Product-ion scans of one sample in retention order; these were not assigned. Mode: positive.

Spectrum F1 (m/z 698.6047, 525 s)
369.353; 100 / 698.611; 42 / 370.355; 24 / 371.360; 14 / 663.575; 11 / 681.577; 9 /
563.486; 6 / 161.131; 3 / 312.225; 3 / 645.569; 3 / 295.229; 3 / 147.118; 3 /
287.272; 3 / 549.464; 3 / 294.216; 2 / 645.548; 2 / 233.227; 2 / 259.244; 2 /
293.212; 2 / 149.131; 2 / 243.208; 2 / 189.160; 2

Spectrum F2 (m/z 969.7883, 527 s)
969.800; 100 / 882.709; 4 / 882.740; 3 / 59.064; 2 / 911.723; 2 / 909.573; 2

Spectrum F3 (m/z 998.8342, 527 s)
998.830; 100 / 913.716; 11 / 88.113; 7 / 938.595; 7 / 938.644; 6 / 913.650; 5 /
429.382; 2 / 938.560; 1

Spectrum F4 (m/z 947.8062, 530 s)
947.794; 100 / 503.369; 11 / 59.064; 3 / 887.636; 2 / 519.364; 2 / 912.748; 1 /
806.657; 1 / 865.695; 1 / 184.069; 1 / 889.675; 1 / 887.513; 1 / 870.711; 1 /
865.725; 1

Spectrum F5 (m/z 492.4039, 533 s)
102.129; 100 / 492.402; 49 / 475.303; 21 / 363.180; 8 / 411.106; 5 / 251.052; 4 /
363.165; 3 / 419.230; 3 / 433.255; 2 / 101.100; 2 / 60.086; 1

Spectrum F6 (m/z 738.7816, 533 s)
88.113; 100 / 633.641; 56 / 651.648; 32 / 672.635; 20 / 264.267; 11 / 89.117; 11 /
656.665; 9 / 632.640; 8 / 694.600; 7 / 650.644; 6 / 580.538; 5 / 632.616; 5 /
265.276; 5 / 721.589; 5 / 703.579; 5 / 603.643; 4 / 509.457; 3 / 282.280; 2 /
615.647; 2

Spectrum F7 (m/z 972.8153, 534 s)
847.535; 100 / 955.784; 58 / 847.596; 50 / 937.754; 39 / 890.725; 38 / 868.576; 38 /
852.631; 38 / 613.485; 32 / 912.595; 26 / 912.642; 26 / 871.701; 25 / 88.114; 22 /
575.502; 21 / 895.723; 13 / 603.520; 11 / 577.510; 10 / 59.062; 10

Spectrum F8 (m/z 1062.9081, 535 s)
672.624; 100 / 1062.901; 38 / 413.267; 9 / 1045.838; 4 / 308.297; 1 / 1045.877; 1

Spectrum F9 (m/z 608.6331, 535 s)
608.633; 100 / 268.298; 32 / 590.622; 26 / 340.361; 8 / 217.110; 5 / 591.368; 2 /
88.118; 2

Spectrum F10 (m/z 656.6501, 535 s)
656.648; 100 / 439.377; 12 / 591.371; 11 / 309.039; 5 / 383.311; 5 / 439.402; 5 /
411.337; 3 / 383.335; 3 / 309.054; 3 / 183.173; 2 / 252.985; 2 / 608.639; 2 /
579.336; 2 / 337.093; 1 / 638.637; 1

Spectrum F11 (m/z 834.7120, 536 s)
834.717; 100 / 184.073; 43 / 775.527; 33 / 535.437; 22 / 561.451; 21 / 563.460; 18 /
629.551; 12 / 515.426; 10 / 549.499; 10 / 617.524; 9 / 547.493; 9 / 651.544; 8 /
357.063; 7 / 651.525; 6 / 589.468; 6 / 651.511; 6 / 575.500; 6 / 817.706; 6 /
799.692; 6 / 774.581; 6 / 673.632; 5 / 623.508; 5

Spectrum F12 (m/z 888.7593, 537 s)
853.731; 100 / 888.758; 69 / 575.501; 14 / 597.485; 13 / 599.498; 12 / 632.501; 9 /
573.494; 8 / 571.469; 6 / 261.222; 5 / 835.707; 4 / 577.520; 4 / 605.482; 4 /
631.483; 3 / 787.613; 3 / 589.505; 3 / 606.464; 3 / 870.746; 2 / 578.517; 2 /
806.566; 2 / 601.520; 2 / 606.488; 2 / 317.250; 2

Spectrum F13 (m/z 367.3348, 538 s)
367.336; 100 / 280.096; 67 / 279.100; 33 / 263.018; 32 / 88.113; 23 / 280.195; 18 /
201.048; 13 / 247.008; 10 / 119.088; 7 / 325.202; 5 / 225.165; 5 / 89.115; 4 /
127.090; 3 / 145.102; 2 / 126.089; 2 / 105.069; 2

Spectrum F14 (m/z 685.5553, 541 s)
685.555; 100 / 468.407; 14 / 440.380; 8 / 411.346; 7 / 467.404; 7 / 317.206; 5 /
467.427; 5 / 496.453; 4 / 439.380; 4 / 683.367; 4 / 299.189; 2 / 183.180; 1 /
317.233; 1

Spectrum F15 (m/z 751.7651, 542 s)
751.768; 100 / 88.113; 46 / 652.665; 36 / 646.646; 21 / 634.651; 18 / 361.237; 12 /
89.117; 6 / 664.658; 6 / 664.668; 5 / 664.468; 2 / 433.335; 2 / 432.354; 2 /
278.280; 2

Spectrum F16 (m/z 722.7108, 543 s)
722.714; 100 / 425.366; 77 / 369.351; 61 / 463.375; 39 / 575.514; 34 / 59.063; 33 /
423.355; 32 / 449.371; 28 / 505.428; 24 / 437.370; 23 / 435.356; 21 / 607.552; 21 /
477.402; 20 / 371.361; 17 / 491.414; 16 / 451.385; 14 / 521.450; 14 / 535.476; 13 /
439.375; 13 / 184.076; 13 / 370.351; 12 / 575.493; 12

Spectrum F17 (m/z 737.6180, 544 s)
737.616; 100 / 702.574; 12 / 579.536; 9 / 59.062; 4 / 520.451; 4 / 520.434; 2 /
179.000; 2 / 313.284; 1

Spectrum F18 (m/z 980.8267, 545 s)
980.814; 100 / 603.537; 17 / 963.717; 10 / 920.622; 10 / 601.517; 9 / 920.660; 8 /
917.744; 6 / 88.114; 6 / 895.717; 6 / 837.691; 5 / 927.759; 3 / 879.699; 3 /
59.065; 1

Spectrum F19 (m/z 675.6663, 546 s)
640.629; 100 / 360.353; 20 / 675.667; 15 / 658.650; 2

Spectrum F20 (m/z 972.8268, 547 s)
972.827; 100 / 847.552; 4 / 855.713; 3 / 955.739; 3 / 955.762; 3 / 102.126; 2 /
847.569; 2 / 623.276; 2 / 937.781; 2 / 88.114; 1 / 937.697; 1 / 877.600; 1 /
865.570; 1 / 954.840; 1 / 369.349; 1 / 100.114; 1 / 371.013; 1

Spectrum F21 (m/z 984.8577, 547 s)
88.114; 100 / 902.721; 52 / 577.516; 47 / 429.363; 46 / 967.728; 44 / 445.362; 35 /
637.478; 27 / 902.674; 27 / 949.785; 26 / 663.484; 26 / 924.623; 26 / 667.547; 25 /
599.518; 24 / 430.373; 23 / 446.380; 23 / 603.547; 21 / 879.745; 18 / 639.497; 17 /
623.495; 17 / 949.739; 15 / 597.475; 15 / 931.765; 15

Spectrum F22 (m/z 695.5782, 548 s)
695.578; 100 / 580.541; 90 / 369.349; 24 / 579.534; 5 / 678.507; 4 / 161.133; 3 /
369.374; 3 / 254.263; 2 / 309.209; 2 / 205.194; 1 / 327.254; 1 / 327.312; 1 /
257.225; 1

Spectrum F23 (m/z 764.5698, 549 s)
579.535; 100 / 702.587; 34 / 102.129; 18 / 369.343; 14 / 100.111; 10 / 184.074; 9 /
746.676; 8 / 682.634; 8 / 679.601; 8 / 317.170; 7 / 682.615; 5 / 343.247; 4 /
83.091; 4 / 395.204; 2 / 149.132; 1

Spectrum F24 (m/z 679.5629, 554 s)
644.641; 100 / 661.672; 83 / 643.636; 82 / 293.207; 19 / 292.299; 15 / 369.359; 14 /
662.561; 13 / 642.646; 13 / 660.679; 12 / 641.637; 11 / 311.220; 10 / 361.355; 10 /
362.365; 9 / 293.304; 9 / 662.673; 8 / 370.347; 7 / 363.367; 7 / 677.461; 6 /
264.272; 5 / 279.294; 5 / 661.555; 4 / 661.697; 4

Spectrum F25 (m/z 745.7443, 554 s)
745.742; 100 / 88.113; 31 / 184.072; 8 / 369.365; 4 / 685.541; 3 / 685.560; 3 /
359.229; 2 / 687.577; 2 / 88.080; 1 / 185.077; 1 / 88.074; 1

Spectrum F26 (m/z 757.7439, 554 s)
757.743; 100 / 697.586; 62 / 100.113; 29 / 337.240; 25 / 338.243; 20 / 397.293; 4 /
755.207; 4 / 696.609; 3 / 416.306; 3 / 669.573; 3 / 184.075; 3 / 637.550; 3 /
83.086; 2 / 398.294; 2 / 417.308; 2 / 715.614; 2 / 637.505; 1

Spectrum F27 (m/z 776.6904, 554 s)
776.687; 100 / 88.113; 20 / 577.513; 19 / 716.457; 12 / 716.583; 9 / 184.069; 6 /
477.362; 4 / 369.354; 3 / 392.285; 3 / 675.697; 2 / 575.497; 2 / 432.349; 2 /
758.533; 1 / 360.356; 1

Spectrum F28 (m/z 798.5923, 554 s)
391.283; 100 / 149.024; 21 / 575.501; 17 / 279.158; 10 / 167.038; 6 / 184.073; 5 /
113.131; 3 / 261.151; 2 / 88.112; 2 / 525.400; 1 / 501.401; 1

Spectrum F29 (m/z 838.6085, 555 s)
838.619; 100 / 778.588; 82 / 543.440; 21 / 761.511; 19 / 419.241; 16 / 680.602; 16 /
773.543; 14 / 779.591; 13 / 184.077; 12 / 595.473; 11 / 655.612; 10 / 721.498; 9 /
565.483; 8 / 791.571; 7 / 779.643; 7 / 676.464; 5 / 597.506; 5 / 550.502; 5 /
592.491; 4 / 567.479; 4 / 523.480; 3 / 821.685; 2

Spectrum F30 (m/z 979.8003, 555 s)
979.812; 100 / 701.551; 24 / 680.494; 10 / 878.711; 8 / 919.595; 7 / 944.854; 6 /
944.793; 6 / 59.061; 2

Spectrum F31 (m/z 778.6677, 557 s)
778.665; 100 / 743.621; 25 / 473.324; 7 / 369.350; 4 / 100.114; 3 / 221.045; 3 /
332.154; 3 / 725.609; 2 / 725.641; 2 / 761.619; 2 / 505.389; 2 / 760.508; 1 /
489.311; 1 / 116.141; 1 / 209.014; 1 / 760.634; 1 / 731.593; 1 / 713.553; 1 /
392.169; 1 / 696.573; 1 / 237.039; 1 / 59.062; 1

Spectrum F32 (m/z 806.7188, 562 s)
575.503; 100 / 806.715; 96 / 184.073; 83 / 577.518; 22 / 88.115; 15 / 623.495; 15 /
747.510; 10 / 747.474; 10 / 743.479; 10 / 502.508; 7 / 414.276; 7 / 577.544; 7 /
143.158; 6 / 495.444; 5 / 771.679; 5

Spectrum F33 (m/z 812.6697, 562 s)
812.675; 100 / 184.075; 29 / 795.656; 11 / 625.531; 8 / 545.471; 7 / 491.409; 7 /
311.247; 5 / 573.501; 5 / 467.423; 5 / 601.526; 4 / 547.481; 4 / 595.477; 3 /
197.077; 3 / 515.428; 3 / 575.515; 3 / 567.453; 3 / 467.405; 3 / 794.661; 3 /
753.556; 2 / 287.244; 2 / 597.476; 2 / 493.412; 2

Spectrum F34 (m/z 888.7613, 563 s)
888.759; 100 / 871.739; 60 / 589.484; 37 / 615.502; 30 / 577.518; 23 / 591.500; 17 /
601.518; 11 / 575.505; 7 / 569.457; 6 / 853.726; 6 / 277.216; 6 / 551.501; 4 /
603.534; 3 / 179.142; 3 / 573.485; 2 / 595.468; 2 / 543.437; 2 / 567.424; 2 /
623.496; 2 / 647.509; 2 / 801.701; 2 / 621.483; 2

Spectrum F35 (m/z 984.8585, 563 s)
984.853; 100 / 88.114; 6 / 899.747; 4 / 649.526; 2 / 902.711; 2 / 88.124; 1

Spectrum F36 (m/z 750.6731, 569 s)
750.672; 100 / 88.114; 21 / 549.486; 10 / 479.407; 3 / 477.386; 3 / 451.384; 3 /
563.507; 2 / 505.432; 2 / 493.420; 2 / 715.661; 1 / 577.521; 1 / 477.409; 1 /
563.491; 1 / 575.505; 1 / 603.526; 1 / 339.289; 1 / 577.536; 1 / 313.276; 1 /
463.384; 1

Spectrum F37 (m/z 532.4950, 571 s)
515.414; 100 / 515.355; 58 / 532.500; 43 / 143.017; 31 / 329.209; 24 / 133.088; 17 /
403.224; 14 / 233.193; 13 / 209.120; 12 / 277.215; 11 / 89.063; 11 / 165.088; 8 /
102.128; 8 / 123.121; 5 / 161.030; 4 / 88.111; 4 / 321.251; 4 / 515.327; 4 /
55.021; 2 / 277.241; 2 / 57.074; 2 / 115.021; 1

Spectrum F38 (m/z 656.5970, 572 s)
369.355; 100 / 656.594; 44 / 309.045; 30 / 591.379; 30 / 639.575; 19 / 439.367; 16 /
411.358; 15 / 621.423; 14 / 271.224; 13 / 579.346; 6 / 579.329; 6 / 495.449; 5 /
467.409; 5 / 281.014; 5 / 337.076; 5 / 88.114; 4 / 119.082; 3 / 639.434; 2

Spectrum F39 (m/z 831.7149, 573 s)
831.720; 100 / 184.074; 7 / 59.064; 4 / 773.639; 3 / 814.658; 2 / 771.446; 1 /
604.543; 1 / 520.431; 1 / 185.072; 1 / 814.711; 1 / 728.541; 1 / 814.678; 1 /
472.061; 1

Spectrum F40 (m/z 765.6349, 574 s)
468.414; 100 / 492.413; 97 / 576.509; 96 / 467.410; 72 / 491.410; 55 / 548.477; 43 /
520.444; 42 / 466.398; 35 / 575.504; 32 / 465.394; 31 / 519.442; 20 / 547.474; 18 /
578.525; 16 / 604.539; 15 / 494.429; 12 / 550.491; 11 / 493.425; 7 / 748.654; 7 /
522.461; 6 / 577.518; 5 / 549.487; 4 / 263.235; 4

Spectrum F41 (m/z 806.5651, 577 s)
806.572; 100 / 184.074; 15 / 721.469; 5 / 623.523; 3 / 743.456; 3 / 747.492; 2 /
577.519; 1 / 526.456; 1 / 59.063; 1 / 743.487; 1

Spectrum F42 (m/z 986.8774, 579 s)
986.874; 100 / 88.113; 18 / 969.689; 16 / 678.471; 12 / 629.487; 6 / 969.625; 6 /
675.514; 5 / 597.491; 5 / 822.674; 4 / 675.536; 4 / 822.654; 4 / 599.487; 3 /
983.608; 2

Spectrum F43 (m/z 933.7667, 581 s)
933.774; 100 / 848.679; 20 / 848.716; 8 / 59.064; 3 / 600.512; 2 / 597.463; 2 /
261.224; 1 / 897.624; 1

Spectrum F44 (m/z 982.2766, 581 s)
982.266; 100 / 964.711; 21 / 964.745; 14 / 281.048; 13 / 282.043; 6 / 357.073; 4 /
656.486; 4 / 221.076; 3 / 430.105; 3 / 355.057; 2 / 505.121; 2 / 283.057; 1

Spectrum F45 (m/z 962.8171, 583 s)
962.808; 100 / 651.531; 14 / 88.114; 7 / 945.747; 4 / 902.660; 3 / 945.781; 2 /
649.530; 2 / 601.510; 2 / 599.505; 2 / 959.717; 2 / 945.714; 1 / 603.529; 1 /
927.789; 1 / 573.499; 1 / 627.543; 1 / 653.555; 1 / 577.519; 1 / 339.284; 1 /
849.692; 1 / 795.659; 1 / 902.701; 1 / 603.576; 1

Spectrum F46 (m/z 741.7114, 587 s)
468.413; 100 / 524.476; 58 / 467.410; 55 / 552.505; 45 / 496.444; 38 / 440.382; 18 /
439.379; 18 / 523.473; 18 / 495.441; 16 / 551.505; 14 / 580.539; 7 / 579.528; 2 /
183.180; 2 / 155.143; 2 / 239.236; 1 / 240.239; 1

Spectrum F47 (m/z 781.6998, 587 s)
781.700; 100 / 722.479; 16 / 576.501; 12 / 598.493; 10 / 522.459; 9 / 746.605; 5 /
184.069; 4 / 59.063; 4 / 508.450; 4 / 578.511; 3 / 521.451; 3 / 482.423; 3 /
564.494; 3 / 564.510; 2 / 475.320; 2 / 59.072; 1

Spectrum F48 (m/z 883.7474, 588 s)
883.744; 100 / 798.670; 22 / 59.066; 4 / 598.492; 3 / 597.487; 3 / 623.503; 2 /
585.491; 2 / 823.701; 2 / 605.507; 2 / 599.476; 2 / 866.755; 1 / 798.707; 1 /
184.070; 1 / 586.481; 1

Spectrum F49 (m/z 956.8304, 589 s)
874.702; 100 / 798.643; 26 / 939.727; 18 / 874.651; 16 / 896.737; 15 / 798.681; 14 /
635.490; 13 / 873.675; 12 / 623.495; 11 / 647.479; 10 / 637.530; 10 / 637.495; 10 /
898.694; 9 / 874.751; 6 / 88.113; 6 / 898.663; 5 / 871.668; 3 / 369.355; 2 /
201.162; 1

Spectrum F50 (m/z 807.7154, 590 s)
807.717; 100 / 184.073; 14 / 507.437; 9 / 562.492; 9 / 797.670; 7 / 510.459; 5 /
522.462; 3 / 562.460; 2 / 508.442; 2 / 624.508; 2 / 536.482; 2 / 185.078; 1 /
59.063; 1 / 67.055; 1 / 534.459; 1 / 509.454; 1

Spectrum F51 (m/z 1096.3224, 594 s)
1096.339; 100 / 59.064; 11 / 1030.836; 7 / 900.713; 6 / 59.070; 3

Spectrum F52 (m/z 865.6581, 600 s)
865.667; 100 / 88.115; 9 / 578.512; 9 / 577.529; 4 / 89.119; 2 / 198.080; 1 /
578.536; 1

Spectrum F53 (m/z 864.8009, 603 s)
864.797; 100 / 88.113; 31 / 577.519; 20 / 605.549; 4 / 551.496; 2 / 549.482; 1 /
591.497; 1 / 584.479; 1 / 575.486; 1 / 622.497; 1 / 847.745; 1 / 565.492; 1

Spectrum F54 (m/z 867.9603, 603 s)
88.114; 100 / 799.665; 32 / 864.725; 30 / 580.523; 28 / 579.523; 22 / 89.117; 21 /
577.527; 15 / 794.743; 13 / 594.498; 11 / 550.483; 11 / 579.540; 8 / 850.791; 7 /
263.264; 5 / 551.484; 5 / 578.538; 5 / 580.555; 4

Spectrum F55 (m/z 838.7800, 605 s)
838.787; 100 / 88.113; 25 / 655.619; 11 / 184.071; 8 / 761.488; 6 / 551.520; 6 /
551.499; 5 / 779.610; 5 / 761.517; 5 / 791.551; 3 / 558.442; 3 / 523.469; 3 /
184.087; 2

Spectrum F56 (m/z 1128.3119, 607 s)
1128.315; 100 / 429.089; 12 / 355.071; 11 / 281.051; 5 / 503.112; 4 / 1111.304; 4 /
221.087; 3 / 341.015; 2 / 577.139; 2 / 415.047; 2 / 207.031; 2 / 295.107; 1 /
489.054; 1 / 651.151; 1 / 147.067; 1 / 1092.015; 1 / 577.114; 1

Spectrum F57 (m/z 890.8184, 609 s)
890.811; 100 / 88.113; 16 / 577.522; 12 / 579.534; 7 / 603.534; 3 / 873.769; 3 /
605.540; 2 / 873.740; 2 / 575.502; 2 / 887.996; 1 / 617.522; 1 / 591.496; 1

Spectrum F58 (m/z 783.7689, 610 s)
510.461; 100 / 538.495; 83 / 524.479; 68 / 509.461; 55 / 184.072; 42 / 537.486; 40 /
496.454; 30 / 566.522; 29 / 523.473; 28 / 710.686; 16 / 495.441; 16 / 580.534; 14 /
482.428; 12 / 552.525; 12 / 565.515; 11 / 644.632; 10 / 482.449; 7 / 552.505; 7 /
781.066; 7 / 481.425; 6 / 185.072; 6 / 710.661; 5

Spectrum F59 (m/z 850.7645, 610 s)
850.769; 100 / 576.501; 17 / 577.511; 16 / 550.490; 14 / 551.495; 13 / 552.502; 9 /
575.495; 9 / 578.517; 8 / 579.520; 7 / 553.506; 7 / 605.537; 6 / 833.745; 6 /
549.482; 5 / 604.542; 3 / 574.481; 2 / 604.525; 2 / 548.471; 2 / 763.617; 1 /
799.623; 1 / 580.534; 1 / 815.662; 1 / 815.715; 1

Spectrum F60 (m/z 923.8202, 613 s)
602.523; 100 / 906.764; 85 / 576.508; 84 / 601.521; 57 / 604.540; 57 / 624.509; 55 /
578.523; 54 / 575.504; 50 / 650.524; 43 / 626.523; 42 / 577.520; 34 / 603.534; 33 /
623.501; 31 / 625.520; 21 / 649.519; 17 / 622.492; 11 / 339.291; 11 / 313.263; 9 /
628.541; 8 / 337.274; 8 / 287.237; 8 / 888.755; 7

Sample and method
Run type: pooled QC
Method: QTOF positive mode
Dataset: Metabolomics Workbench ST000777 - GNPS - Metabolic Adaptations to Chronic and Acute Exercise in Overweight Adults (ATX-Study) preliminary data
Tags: Metabolomics Workbench, ST000777, MS analysis
